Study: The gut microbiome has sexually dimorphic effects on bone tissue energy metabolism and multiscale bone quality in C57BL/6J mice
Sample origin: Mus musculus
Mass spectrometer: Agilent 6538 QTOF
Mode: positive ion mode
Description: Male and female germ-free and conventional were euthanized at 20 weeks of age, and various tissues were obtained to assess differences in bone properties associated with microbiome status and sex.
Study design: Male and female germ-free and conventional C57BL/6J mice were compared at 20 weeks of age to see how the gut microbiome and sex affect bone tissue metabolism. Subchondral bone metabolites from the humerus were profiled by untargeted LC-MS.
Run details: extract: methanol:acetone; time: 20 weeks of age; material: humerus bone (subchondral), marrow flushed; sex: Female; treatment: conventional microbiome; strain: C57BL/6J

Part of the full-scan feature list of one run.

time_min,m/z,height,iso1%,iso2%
15.49,1521.954,1.1e3,-,-
15.51,102.951,1.8e3,-,-
15.51,111.940,1.7e3,-,-
15.51,262.918,1.5e3,-,-
15.51,296.882,1.2e3,-,-
15.53,132.071,1.7e3,-,-
15.53,162.123,1.2e3,-,-
15.53,289.119,1.0e3,-,-
15.53,126.062,9.4e2,-,-
15.55,220.880,1.7e3,-,-
15.58,164.925,1.7e3,-,-
15.58,305.148,1.6e3,-,-
15.58,240.953,1.2e3,-,-
15.60,226.948,2.1e3,-,-
15.60,193.991,1.9e3,-,-
15.60,198.909,1.8e3,-,-
15.60,126.965,1.4e3,-,-
15.60,246.906,8.4e2,-,-
15.62,226.901,1.8e3,-,-
15.62,353.256,1.5e3,-,-
15.62,218.915,1.4e3,-,-
15.62,100.074,1.3e3,-,-
15.65,294.896,1.8e3,-,-
15.65,128.948,1.4e3,-,-
15.65,381.291,1.2e3,-,-
15.67,148.110,1.5e3,-,-
15.69,285.276,2.4e3,-,-
15.69,184.883,1.5e3,-,-
15.69,212.140,1.2e3,-,-
15.71,111.943,1.6e3,-,-
15.74,138.101,5.2e3,-,-
15.76,126.961,2.0e3,-,-
15.76,132.071,1.2e3,-,-
15.76,114.088,1.1e3,-,-
15.76,110.056,1.1e3,-,-
15.76,246.900,8.9e2,-,-
15.78,148.906,2.0e3,-,-
15.78,295.188,1.7e3,-,-
15.78,158.963,1.6e3,-,-
15.78,179.904,1.1e3,-,-
